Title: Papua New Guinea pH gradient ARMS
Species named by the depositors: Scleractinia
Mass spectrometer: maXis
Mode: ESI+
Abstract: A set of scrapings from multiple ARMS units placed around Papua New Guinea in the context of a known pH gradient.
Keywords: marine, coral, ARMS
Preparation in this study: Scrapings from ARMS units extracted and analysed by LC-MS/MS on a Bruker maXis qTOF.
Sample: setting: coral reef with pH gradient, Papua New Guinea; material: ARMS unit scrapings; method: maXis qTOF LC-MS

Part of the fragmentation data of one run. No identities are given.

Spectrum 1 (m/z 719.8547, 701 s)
158.9599, 30
226.9523, 100
243.9433, 30
265.9614, 27
285.2475, 29
310.9088, 21
313.2746, 42
362.9282, 31
405.1993, 48
406.2063, 30
430.9144, 21
433.2314, 59
434.2355, 21
447.9023, 28

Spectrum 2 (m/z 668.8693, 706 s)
158.9668, 23
226.9507, 100
227.9487, 13
255.9891, 7
294.9383, 7
301.2102, 7
326.9987, 8
362.9289, 17
430.9132, 18
431.9150, 7
498.9098, 17
566.8879, 19
634.8840, 17
648.0894, 8

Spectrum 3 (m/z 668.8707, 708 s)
158.9632, 16
200.9524, 10
226.9519, 100
227.9551, 10
244.9339, 9
362.9305, 14
390.1873, 9
430.9173, 50
461.8913, 8
498.9022, 9
499.8946, 13
566.8885, 27
666.5579, 9
666.8900, 11

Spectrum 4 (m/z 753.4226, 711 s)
94.0620, 8
216.9232, 13
226.9513, 23
265.9615, 15
401.9297, 8
405.3002, 8
472.9074, 10
683.6914, 8
685.4346, 100
685.5267, 10
686.4338, 34
687.4459, 13
709.3730, 8
710.3945, 11

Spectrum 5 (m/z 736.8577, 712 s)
158.9587, 32
226.9530, 100
258.9099, 12
294.9388, 20
343.9329, 15
362.9301, 40
401.9339, 14
430.9145, 50
498.8971, 40
530.8682, 14
531.8453, 14
634.8732, 21
636.8885, 17
685.4517, 16

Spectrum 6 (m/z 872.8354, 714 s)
212.1192, 20
215.0947, 22
226.9548, 100
226.9972, 22
227.9512, 21
243.9283, 21
362.9243, 57
366.1097, 19
430.9129, 84
498.9141, 19
499.9038, 20
566.8878, 33
702.8529, 33
770.8616, 24

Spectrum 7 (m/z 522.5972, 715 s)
90.9742, 6
129.9862, 7
158.9641, 8
200.9553, 9
216.9287, 9
226.9553, 6
271.3094, 6
336.9152, 5
386.1827, 5
473.8871, 5
505.1012, 7
506.1438, 5
520.2595, 5
522.5978, 100

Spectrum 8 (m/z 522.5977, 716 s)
96.9209, 4
158.9666, 3
200.9526, 4
226.9506, 14
242.9225, 3
252.8739, 3
309.1685, 4
371.9598, 3
389.1144, 3
474.3474, 4
478.2825, 3
496.3159, 3
518.3648, 3
522.5968, 100

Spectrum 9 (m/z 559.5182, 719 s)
106.0647, 8
107.9671, 7
135.0001, 7
216.9218, 6
226.9533, 16
232.9023, 6
265.9574, 7
293.1706, 6
343.2117, 6
352.9095, 6
353.1526, 7
362.9244, 11
541.4919, 6
559.5153, 100

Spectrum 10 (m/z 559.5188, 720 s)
132.9843, 6
140.9586, 7
158.9616, 20
175.0194, 6
216.9253, 24
226.9510, 13
228.9496, 6
319.1883, 5
355.1450, 7
357.1505, 6
362.9259, 7
366.9047, 6
524.3511, 6
559.5155, 100

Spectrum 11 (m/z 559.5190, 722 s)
90.9760, 10
158.9662, 9
193.9739, 10
216.9247, 14
218.9226, 10
223.0949, 11
226.9500, 24
266.9603, 9
287.0493, 9
298.9169, 10
336.9330, 9
366.9119, 10
422.0396, 9
559.5166, 100

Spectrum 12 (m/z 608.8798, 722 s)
158.9642, 34
171.9737, 19
200.9510, 46
226.9550, 48
243.9402, 23
265.9625, 100
266.9798, 22
310.9161, 20
336.9241, 83
362.9312, 29
401.9443, 34
404.9163, 48
406.9393, 22
507.1869, 24

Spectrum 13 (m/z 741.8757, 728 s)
158.9663, 10
226.9498, 27
265.9586, 28
313.2698, 9
336.9268, 15
401.9380, 19
404.9155, 9
404.9950, 7
430.9090, 12
433.2322, 100
434.2358, 10
469.9404, 10
472.8992, 9
524.8770, 7

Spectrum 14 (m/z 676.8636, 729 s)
132.9964, 16
158.9630, 29
159.9667, 18
172.1258, 18
200.9512, 100
226.9533, 79
265.9646, 19
266.9753, 15
294.9432, 14
336.9272, 43
362.9258, 17
401.9361, 21
447.8957, 20
540.9016, 14

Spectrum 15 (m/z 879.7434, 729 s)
200.9576, 23
217.1088, 33
226.9519, 65
336.9237, 28
336.9390, 32
401.9456, 31
404.9077, 28
430.9124, 25
469.9260, 31
474.9323, 35
540.8915, 23
608.8932, 28
877.7284, 36
879.7436, 100

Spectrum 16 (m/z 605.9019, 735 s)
129.9877, 23
158.9624, 20
200.9514, 100
226.9510, 45
231.9346, 9
265.9633, 59
277.1717, 13
336.9272, 12
337.9183, 15
430.9245, 10
437.1812, 10
443.9105, 11
488.8666, 14
603.5373, 14

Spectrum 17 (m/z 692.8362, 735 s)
158.9625, 26
200.9555, 27
216.9238, 51
218.9170, 30
226.9507, 100
255.1596, 19
265.9568, 24
282.9434, 19
352.8968, 31
354.8999, 25
362.9254, 30
373.1604, 19
420.8844, 28
430.9130, 25

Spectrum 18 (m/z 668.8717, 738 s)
158.9632, 29
226.9522, 100
227.9558, 18
294.9359, 18
362.9294, 34
379.9268, 13
430.9153, 59
431.9186, 11
432.9202, 10
498.9054, 17
566.8993, 33
567.0188, 13
634.8904, 13
635.8873, 12

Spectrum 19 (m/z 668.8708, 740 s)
158.9638, 53
226.9504, 100
294.9329, 11
338.9739, 9
362.9259, 40
363.9439, 14
398.8837, 8
430.9102, 45
498.8998, 17
499.9263, 9
518.8563, 8
566.8774, 23
567.9025, 17
568.8846, 8

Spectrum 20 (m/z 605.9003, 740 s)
129.9839, 29
158.9654, 44
176.9388, 14
197.9742, 13
198.9500, 13
199.9702, 17
200.9526, 100
226.9476, 27
242.9275, 15
265.9616, 45
270.9809, 15
404.9058, 17
430.9533, 15
604.3718, 14

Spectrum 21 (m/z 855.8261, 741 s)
129.9913, 17
158.9633, 20
226.9536, 100
350.0827, 17
362.9287, 30
366.9101, 15
380.9290, 17
430.9117, 44
446.9077, 20
471.3435, 16
556.8563, 16
582.8828, 18
853.7051, 17
853.7402, 20

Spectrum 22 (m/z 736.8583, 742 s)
62.9271, 13
158.9659, 22
226.8964, 16
226.9527, 100
228.9587, 14
294.9413, 23
362.9285, 80
426.0667, 14
430.9162, 41
446.8834, 12
469.9208, 13
498.9080, 39
566.8911, 32
702.8725, 32

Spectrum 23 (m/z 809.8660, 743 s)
150.1270, 24
226.9545, 100
242.9305, 32
243.9386, 20
265.9617, 19
342.3118, 18
362.9212, 42
401.9372, 28
404.9127, 31
430.9153, 34
469.9295, 25
472.8962, 24
566.8885, 21
677.1942, 17

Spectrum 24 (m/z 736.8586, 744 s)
158.9654, 28
226.9525, 100
294.9324, 23
313.2667, 16
362.9282, 47
363.9253, 17
422.9218, 13
430.9161, 49
431.9253, 16
498.9056, 16
530.8754, 13
566.8821, 28
567.8930, 13
634.8692, 34

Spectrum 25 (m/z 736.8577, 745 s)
169.2194, 10
226.9516, 100
259.9169, 10
362.9305, 38
430.9139, 54
432.1678, 9
498.8961, 15
499.9075, 12
537.9128, 9
557.8496, 9
566.8864, 11
570.8795, 10
634.8943, 15
702.8691, 15

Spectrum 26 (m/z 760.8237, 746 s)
216.9210, 29
226.9540, 100
352.8956, 42
355.9095, 23
362.9251, 33
404.9247, 27
420.8869, 31
430.9090, 39
491.3329, 20
504.8886, 20
506.2042, 20
537.9267, 19
608.8736, 24
758.6287, 37

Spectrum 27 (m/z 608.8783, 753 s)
181.0910, 13
200.9537, 49
226.9559, 42
249.1629, 12
265.9672, 28
268.9486, 12
268.9877, 12
294.9333, 14
296.9395, 11
336.9280, 100
337.9301, 18
362.9240, 22
404.9135, 35
430.9130, 18

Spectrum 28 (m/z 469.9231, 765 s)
129.9883, 100
132.9943, 18
142.9584, 18
158.9649, 17
197.9769, 26
200.9548, 28
226.9557, 20
237.1507, 18
263.1219, 15
266.9808, 13
267.0914, 19
303.1445, 14
307.0204, 21
354.9709, 18

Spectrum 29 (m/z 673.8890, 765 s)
129.9834, 26
197.9703, 33
200.9560, 66
226.9494, 100
243.9422, 20
265.9641, 77
266.9613, 18
284.1614, 18
336.9269, 20
362.9241, 20
373.9470, 20
403.2718, 19
404.9172, 19
671.6726, 20

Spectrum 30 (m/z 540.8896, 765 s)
129.9900, 28
130.9823, 11
132.9928, 11
135.0069, 13
158.9643, 24
197.9734, 29
200.9536, 100
226.9547, 34
268.0192, 12
270.9682, 12
282.3293, 13
336.9282, 18
492.5459, 14
506.8842, 14

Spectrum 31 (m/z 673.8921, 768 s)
158.9622, 15
200.9551, 100
226.9503, 79
242.9280, 15
265.9624, 66
266.9625, 19
336.9221, 33
362.9303, 32
377.1925, 13
401.9455, 15
404.9138, 13
540.9274, 17
573.1636, 18
653.1125, 15

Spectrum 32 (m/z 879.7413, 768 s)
158.9643, 23
226.9520, 100
362.9198, 38
401.9372, 20
430.9135, 57
469.9207, 41
472.8975, 26
474.9454, 19
537.9052, 18
540.8895, 48
542.9335, 22
642.1325, 20
877.7100, 34
879.7410, 32

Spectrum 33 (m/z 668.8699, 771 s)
158.9626, 13
226.9518, 100
294.9437, 11
362.9251, 45
364.9227, 9
394.8750, 8
430.9119, 51
431.9217, 15
498.8983, 20
566.8923, 10
567.9116, 8
634.8635, 9
651.8713, 8
666.3201, 8

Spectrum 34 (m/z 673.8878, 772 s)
158.9675, 18
200.9528, 42
201.9566, 10
226.9527, 100
244.9825, 10
265.9646, 39
275.9110, 10
315.1518, 10
333.9439, 12
336.9268, 14
362.9333, 11
401.9362, 10
402.9703, 10
430.9141, 24

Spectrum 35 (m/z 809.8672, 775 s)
106.9504, 18
123.0431, 18
158.9615, 28
226.9508, 100
265.9624, 53
336.9257, 36
362.9229, 28
420.8751, 18
430.9225, 29
469.9322, 19
472.9119, 23
498.8902, 28
602.1842, 15
634.8839, 19

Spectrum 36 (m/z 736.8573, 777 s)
158.9638, 18
172.7943, 15
174.9514, 11
226.9519, 100
227.9558, 12
362.9278, 65
430.9168, 74
447.9500, 13
498.9030, 24
499.9143, 26
565.9420, 12
566.8911, 29
634.8790, 24
702.8649, 34

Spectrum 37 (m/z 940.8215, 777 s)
158.9619, 25
226.9497, 100
294.9430, 23
362.9283, 89
430.9128, 39
431.9198, 23
498.8968, 30
566.8904, 27
634.8714, 33
770.8615, 32
771.8268, 18
838.8223, 23
838.8683, 20
906.8214, 30

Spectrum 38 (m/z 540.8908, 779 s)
90.9816, 15
135.0019, 25
158.9636, 34
197.9744, 36
198.9613, 16
200.9530, 100
226.9498, 38
227.9602, 17
238.9273, 14
244.0394, 14
254.2799, 17
265.9635, 16
339.1610, 15
422.8326, 15

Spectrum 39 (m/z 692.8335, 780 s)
158.9657, 26
216.9231, 19
218.9190, 15
226.9531, 100
294.9386, 13
336.9274, 39
352.8967, 21
354.8922, 17
357.1547, 16
362.9220, 21
404.9181, 16
405.1784, 14
430.9190, 22
570.8709, 16

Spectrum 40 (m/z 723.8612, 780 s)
158.9621, 34
226.9529, 100
227.9873, 17
265.9643, 21
317.9099, 14
362.9317, 15
380.9084, 15
430.9160, 32
448.9440, 15
519.1603, 14
524.9854, 13
540.8905, 18
685.4360, 25
721.6047, 15

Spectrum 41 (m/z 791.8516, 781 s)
200.9506, 19
226.9521, 100
227.9490, 18
270.9802, 19
315.9447, 19
362.9297, 37
430.9094, 32
431.9143, 18
447.9149, 19
498.9106, 20
516.0200, 20
566.8826, 27
678.8759, 19
770.8411, 18

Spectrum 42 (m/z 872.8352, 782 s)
158.9659, 37
226.9515, 100
227.9522, 11
294.9399, 21
362.9243, 47
363.9294, 9
430.9133, 20
498.9017, 14
499.9049, 11
566.8896, 12
702.8671, 11
703.8732, 13
770.8316, 11
838.8480, 23

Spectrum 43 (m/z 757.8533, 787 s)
158.9624, 43
226.9530, 100
227.9567, 16
265.9547, 17
362.9272, 32
404.9123, 19
430.9109, 24
472.9005, 16
485.2909, 13
498.9071, 16
540.8919, 18
566.8765, 16
605.9086, 14
676.8731, 19

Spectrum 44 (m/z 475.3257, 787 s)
135.0023, 6
158.9601, 5
180.0789, 4
226.9510, 3
237.1676, 4
263.0848, 5
294.1595, 4
305.2078, 3
343.1267, 4
417.3296, 5
446.0974, 4
458.3151, 5
473.4522, 4
475.3245, 100

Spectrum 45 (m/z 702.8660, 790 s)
158.9645, 10
226.9519, 100
227.9557, 4
294.9404, 8
362.9279, 25
363.9307, 5
430.9148, 17
498.9006, 5

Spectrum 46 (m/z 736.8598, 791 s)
158.9644, 21
226.9522, 100
294.9423, 11
362.9283, 32
363.9308, 6
430.9144, 45
431.9195, 6
498.9056, 28
566.8921, 19
567.8899, 8
634.8703, 20
636.8829, 4
702.8708, 22
703.8838, 5

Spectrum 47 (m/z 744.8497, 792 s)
158.9633, 27
200.9540, 85
226.9513, 71
242.9300, 19
336.9288, 100
362.9301, 36
378.8985, 18
379.0055, 14
404.9218, 50
430.9079, 59
433.2331, 19
472.9066, 25
498.8933, 22
514.8853, 23

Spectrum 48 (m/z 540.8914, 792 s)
90.9809, 10
135.0078, 9
158.9641, 38
198.0117, 10
200.9525, 100
201.9562, 15
226.9529, 30
242.9252, 22
306.8899, 14
328.2131, 9
336.9241, 16
378.9086, 12
391.2098, 11
417.2305, 9

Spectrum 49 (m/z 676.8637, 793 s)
158.9628, 24
174.9423, 12
200.9534, 100
226.9513, 87
227.9527, 13
242.9256, 12
336.9277, 91
337.9258, 13
362.9233, 14
378.8968, 10
404.9147, 27
430.9233, 16
472.9171, 10
566.9011, 12

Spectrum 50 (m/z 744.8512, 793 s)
174.9358, 31
200.9514, 100
226.9538, 65
227.9577, 25
242.9257, 46
294.9446, 47
304.9078, 19
336.9288, 81
362.9261, 60
378.9116, 25
404.9115, 29
430.9183, 33
472.8959, 33
505.3516, 20

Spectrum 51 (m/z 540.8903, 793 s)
158.9644, 13
159.9666, 8
174.9437, 13
186.9134, 7
199.2089, 8
200.9522, 100
201.9542, 7
202.9566, 12
222.9317, 8
226.9532, 38
242.9271, 14
244.9206, 7
336.9243, 8
422.8295, 7

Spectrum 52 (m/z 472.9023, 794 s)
158.9620, 23
174.9595, 20
200.0609, 13
200.9521, 100
220.9398, 16
226.9540, 37
236.9325, 17
262.8792, 16
267.9109, 22
268.8793, 14
288.9288, 14
304.8961, 16
378.9077, 15
425.1695, 15

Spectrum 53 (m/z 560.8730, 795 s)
158.9620, 12
200.9546, 4
220.9361, 38
226.9518, 6
242.9361, 4
271.8996, 4
277.9348, 5
288.9230, 100
290.9232, 9
301.2061, 4
336.9222, 4
350.8858, 6
371.1570, 4
380.8546, 4

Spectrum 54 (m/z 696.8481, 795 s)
158.9638, 12
174.9409, 6
226.9508, 43
261.1619, 6
288.9227, 100
289.9209, 12
356.9074, 11
362.9329, 5
418.8834, 7
424.8965, 16
437.9188, 6
487.8680, 7
492.8711, 5
581.8319, 6

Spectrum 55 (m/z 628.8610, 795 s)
158.9626, 13
200.9501, 5
220.9361, 11
226.9531, 33
262.9251, 5
288.9229, 100
289.9271, 6
290.9266, 6
350.8981, 6
356.9157, 13
368.9083, 8
418.8906, 7
422.8415, 6
424.8958, 13

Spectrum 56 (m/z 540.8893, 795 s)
158.9631, 38
174.9356, 18
195.0982, 18
200.9536, 100
220.9371, 21
221.9461, 16
226.9519, 36
238.9492, 15
242.9186, 31
272.9394, 18
288.9185, 24
316.8786, 16
362.9480, 16
485.2834, 16

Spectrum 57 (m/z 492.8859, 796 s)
90.9858, 7
158.9643, 16
194.9376, 6
220.9358, 100
221.9408, 6
222.9262, 7
225.1872, 8
226.9507, 24
238.9487, 7
256.9027, 7
277.9290, 7
288.9235, 54
288.9602, 7
289.9242, 10

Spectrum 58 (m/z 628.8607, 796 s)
158.9646, 13
220.9345, 18
226.9563, 8
242.9287, 7
288.9240, 100
289.9269, 11
304.9114, 5
342.8817, 5
356.9095, 10
365.3683, 7
418.8803, 7
435.2753, 7
455.8626, 7
480.8670, 6

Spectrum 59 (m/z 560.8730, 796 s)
158.9637, 20
173.0801, 8
217.8740, 8
220.9353, 89
224.9275, 8
226.9504, 14
238.9038, 8
288.9233, 100
289.9323, 8
304.9002, 9
308.0078, 8
324.8935, 9
503.3102, 14
546.8103, 8

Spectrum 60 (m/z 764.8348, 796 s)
158.9659, 12
226.2427, 11
226.9541, 18
288.9218, 100
304.8915, 12
356.9032, 20
362.9377, 32
424.8971, 30
441.9022, 11
492.8761, 18
494.8008, 12
554.8506, 11
570.8401, 13
696.8333, 13

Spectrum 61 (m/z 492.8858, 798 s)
158.9641, 22
220.9346, 100
221.9478, 26
224.9319, 25
233.9404, 16
234.8911, 17
282.9079, 34
288.9275, 44
291.9330, 18
300.9184, 19
318.8665, 18
350.8983, 24
457.7767, 22
491.3185, 25

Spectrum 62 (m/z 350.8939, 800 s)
111.0811, 14
187.8532, 11
188.9650, 13
210.8861, 13
213.9054, 14
214.0102, 15
214.9176, 27
216.9539, 13
234.8906, 14
241.9459, 11
250.9377, 10
300.9094, 22
306.9497, 10
349.1859, 100
